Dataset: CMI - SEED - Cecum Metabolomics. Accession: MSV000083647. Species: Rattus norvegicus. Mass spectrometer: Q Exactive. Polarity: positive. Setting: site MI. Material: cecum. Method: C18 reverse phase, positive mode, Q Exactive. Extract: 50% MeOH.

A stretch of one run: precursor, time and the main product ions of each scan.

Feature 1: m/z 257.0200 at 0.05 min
pico 111.0892 intens. 100
pico 189.0328 intens. 34
pico 140.0680 intens. 32
pico 183.1984 intens. 7

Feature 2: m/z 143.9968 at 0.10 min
pico 84.9598 intens. 100
pico 120.0235 intens. 23
pico 122.0192 intens. 23
pico 102.9703 intens. 18
pico 97.0079 intens. 9
pico 121.9661 intens. 7
pico 102.9483 intens. 6
pico 120.9811 intens. 5
pico 84.9378 intens. 5
pico 83.9300 intens. 2
pico 119.9513 intens. 2
pico 102.0129 intens. 2
pico 125.9643 intens. 1
pico 117.9731 intens. 1

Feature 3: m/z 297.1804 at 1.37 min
pico 297.1794 intens. 100
pico 197.1297 intens. 13
pico 146.8346 intens. 7

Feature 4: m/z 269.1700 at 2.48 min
pico 269.1715 intens. 100
pico 223.0923 intens. 11
pico 100.0758 intens. 7
pico 157.0610 intens. 7
pico 251.1488 intens. 5
pico 50.9732 intens. 4
pico 53.9075 intens. 3

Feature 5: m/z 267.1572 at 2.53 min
pico 267.1547 intens. 100
pico 157.0607 intens. 10
pico 132.0770 intens. 9
pico 232.1995 intens. 7
pico 120.0814 intens. 6
pico 84.0809 intens. 6
pico 223.1145 intens. 5
pico 224.1295 intens. 5
pico 73.9113 intens. 5

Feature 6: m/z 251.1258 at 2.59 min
pico 251.1252 intens. 100
pico 233.1153 intens. 2
pico 93.0692 intens. 2

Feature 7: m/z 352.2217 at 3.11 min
pico 352.2189 intens. 100
pico 132.8541 intens. 9
pico 88.0755 intens. 7
pico 88.9666 intens. 7

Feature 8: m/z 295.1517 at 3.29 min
pico 295.1503 intens. 100
pico 277.0861 intens. 21
pico 267.1029 intens. 9
pico 107.0490 intens. 7
pico 108.0813 intens. 6
pico 91.0723 intens. 6
pico 207.7634 intens. 5

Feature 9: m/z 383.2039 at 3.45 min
pico 383.2024 intens. 100
pico 226.0457 intens. 15
pico 349.6649 intens. 3
pico 263.9328 intens. 3
pico 52.9529 intens. 2

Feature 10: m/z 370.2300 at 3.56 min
pico 370.2278 intens. 100
pico 353.2468 intens. 11
pico 88.9473 intens. 4

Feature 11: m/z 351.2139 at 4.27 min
pico 351.2129 intens. 100
pico 82.9693 intens. 3
pico 121.1011 intens. 3
pico 209.1335 intens. 2
pico 66.0927 intens. 2
pico 109.1012 intens. 2
pico 135.1160 intens. 2
pico 67.0677 intens. 2

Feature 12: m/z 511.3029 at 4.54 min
pico 511.3026 intens. 100
pico 137.0233 intens. 10
pico 188.2412 intens. 1
pico 69.0644 intens. 1

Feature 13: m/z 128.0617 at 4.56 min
pico 128.0619 intens. 100
pico 55.9348 intens. 10
pico 82.0653 intens. 5
pico 88.9684 intens. 3
pico 63.0608 intens. 2

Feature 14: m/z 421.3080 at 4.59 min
pico 421.3061 intens. 100
pico 109.1010 intens. 13
pico 187.1490 intens. 13
pico 107.0852 intens. 12
pico 145.1013 intens. 12
pico 159.1168 intens. 10
pico 199.1464 intens. 10
pico 133.1012 intens. 9
pico 356.9716 intens. 9
pico 124.0395 intens. 9
pico 119.0854 intens. 9
pico 213.1628 intens. 9
pico 173.1319 intens. 9
pico 93.0698 intens. 8
pico 215.1433 intens. 7
pico 160.0989 intens. 7
pico 372.4475 intens. 7
pico 81.0702 intens. 6
pico 80.9325 intens. 6
pico 76.0310 intens. 5

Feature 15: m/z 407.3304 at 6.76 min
pico 407.3266 intens. 100
pico 119.0856 intens. 16
pico 201.1640 intens. 16
pico 95.0856 intens. 13
pico 159.1166 intens. 13
pico 187.1485 intens. 11
pico 157.1020 intens. 9
pico 81.0700 intens. 9
pico 199.1473 intens. 9
pico 161.1315 intens. 8
pico 109.1008 intens. 8
pico 107.0856 intens. 8
pico 145.1022 intens. 8
pico 121.1014 intens. 8
pico 293.1821 intens. 7
pico 310.1695 intens. 6
pico 50.0008 intens. 5

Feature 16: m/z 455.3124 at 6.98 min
pico 115.0362 intens. 100
pico 176.3119 intens. 15
pico 80.1225 intens. 14
pico 137.4134 intens. 13
pico 86.7828 intens. 12
pico 91.3767 intens. 11
pico 64.8324 intens. 11
pico 65.1286 intens. 11

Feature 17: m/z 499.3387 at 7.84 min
pico 499.3347 intens. 100
pico 80.9480 intens. 33
pico 368.4284 intens. 9
pico 72.0037 intens. 7
pico 57.0773 intens. 7

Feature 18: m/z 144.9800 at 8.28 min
pico 121.9660 intens. 100
pico 62.9294 intens. 20
pico 103.9554 intens. 13
pico 144.9824 intens. 4
pico 120.9651 intens. 4

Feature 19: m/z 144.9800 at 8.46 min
pico 121.9660 intens. 100
pico 62.9294 intens. 18
pico 103.9554 intens. 12
pico 144.9817 intens. 4
pico 120.9647 intens. 2

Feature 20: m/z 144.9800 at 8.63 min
pico 121.9660 intens. 100
pico 62.9294 intens. 20
pico 103.9555 intens. 15
pico 144.9822 intens. 5
pico 120.9650 intens. 3

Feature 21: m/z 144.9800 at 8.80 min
pico 121.9660 intens. 100
pico 62.9294 intens. 16
pico 103.9555 intens. 14
pico 144.9820 intens. 2
pico 120.9647 intens. 2

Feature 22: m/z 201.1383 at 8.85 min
pico 201.1387 intens. 100
pico 200.1438 intens. 42
pico 201.1139 intens. 22
pico 201.0732 intens. 7
pico 200.2013 intens. 6

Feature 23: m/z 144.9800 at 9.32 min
pico 121.9661 intens. 100
pico 62.9294 intens. 20
pico 103.9556 intens. 14
pico 144.9818 intens. 4
pico 120.9650 intens. 3

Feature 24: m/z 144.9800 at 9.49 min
pico 121.9661 intens. 100
pico 62.9294 intens. 16
pico 103.9555 intens. 12
pico 144.9821 intens. 3
pico 120.9649 intens. 2

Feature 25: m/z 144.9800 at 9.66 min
pico 121.9661 intens. 100
pico 62.9294 intens. 19
pico 103.9556 intens. 13
pico 120.9652 intens. 6
pico 144.9821 intens. 4

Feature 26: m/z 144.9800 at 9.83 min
pico 121.9660 intens. 100
pico 62.9294 intens. 20
pico 103.9554 intens. 14
pico 144.9823 intens. 3
pico 120.9648 intens. 3

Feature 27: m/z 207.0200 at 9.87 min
pico 115.9640 intens. 100
pico 133.9745 intens. 27
pico 184.0014 intens. 11
pico 165.9909 intens. 4

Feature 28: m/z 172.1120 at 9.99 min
pico 172.1119 intens. 100
pico 89.0710 intens. 14
pico 116.9720 intens. 5
pico 72.0448 intens. 3
pico 86.0823 intens. 2

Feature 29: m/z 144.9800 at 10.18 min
pico 121.9661 intens. 100
pico 62.9295 intens. 20
pico 103.9553 intens. 14
pico 144.9821 intens. 3

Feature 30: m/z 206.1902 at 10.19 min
pico 206.1904 intens. 100
pico 115.9641 intens. 73
pico 133.9747 intens. 20
pico 81.9278 intens. 2

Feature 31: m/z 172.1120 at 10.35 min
pico 172.1119 intens. 100
pico 89.0710 intens. 12
pico 116.9714 intens. 2
pico 72.0445 intens. 2

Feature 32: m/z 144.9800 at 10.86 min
pico 121.9661 intens. 100
pico 62.9294 intens. 21
pico 103.9555 intens. 14
pico 106.1241 intens. 2
pico 88.9155 intens. 2

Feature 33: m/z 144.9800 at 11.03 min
pico 121.9661 intens. 100
pico 62.9294 intens. 20
pico 103.9554 intens. 16
pico 120.9648 intens. 3
pico 144.9820 intens. 3

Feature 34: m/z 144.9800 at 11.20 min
pico 121.9660 intens. 100
pico 62.9294 intens. 22
pico 103.9555 intens. 13
pico 144.9818 intens. 4

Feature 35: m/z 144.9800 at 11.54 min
pico 121.9660 intens. 100
pico 62.9293 intens. 18
pico 103.9556 intens. 15
pico 83.9349 intens. 3

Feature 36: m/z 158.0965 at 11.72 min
pico 158.0965 intens. 100
pico 102.0913 intens. 15
pico 117.9592 intens. 4
pico 59.0455 intens. 2
pico 53.9489 intens. 2

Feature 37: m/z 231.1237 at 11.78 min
pico 231.1216 intens. 100
pico 148.0867 intens. 21
pico 149.0823 intens. 16
pico 189.1135 intens. 12
pico 149.0705 intens. 11
pico 190.0972 intens. 10
pico 107.0606 intens. 7
pico 172.0869 intens. 4
pico 162.1027 intens. 3
pico 188.1180 intens. 3
pico 173.0693 intens. 2
pico 124.0868 intens. 2
pico 172.8058 intens. 2
pico 214.0998 intens. 2
pico 66.9303 intens. 2

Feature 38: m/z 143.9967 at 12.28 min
pico 84.9597 intens. 100
pico 122.0192 intens. 71
pico 120.0236 intens. 44
pico 121.9660 intens. 40
pico 97.0076 intens. 17
pico 102.9701 intens. 15
pico 120.9808 intens. 8
pico 62.9295 intens. 7
pico 120.9649 intens. 7
pico 103.9557 intens. 5
pico 102.0131 intens. 5
pico 83.9300 intens. 5
pico 102.9484 intens. 5
pico 104.0093 intens. 4
pico 78.9974 intens. 4
pico 119.9512 intens. 4
pico 56.9655 intens. 2
pico 84.9378 intens. 2
pico 60.9869 intens. 2
pico 126.9551 intens. 2
pico 125.9643 intens. 1
pico 121.0269 intens. 1

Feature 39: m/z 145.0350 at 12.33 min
pico 122.0192 intens. 100
pico 121.9660 intens. 29
pico 84.9598 intens. 16
pico 97.0076 intens. 7
pico 62.9293 intens. 6
pico 103.9553 intens. 5
pico 126.9557 intens. 4
pico 102.9705 intens. 3
pico 78.9974 intens. 3
pico 104.0087 intens. 1
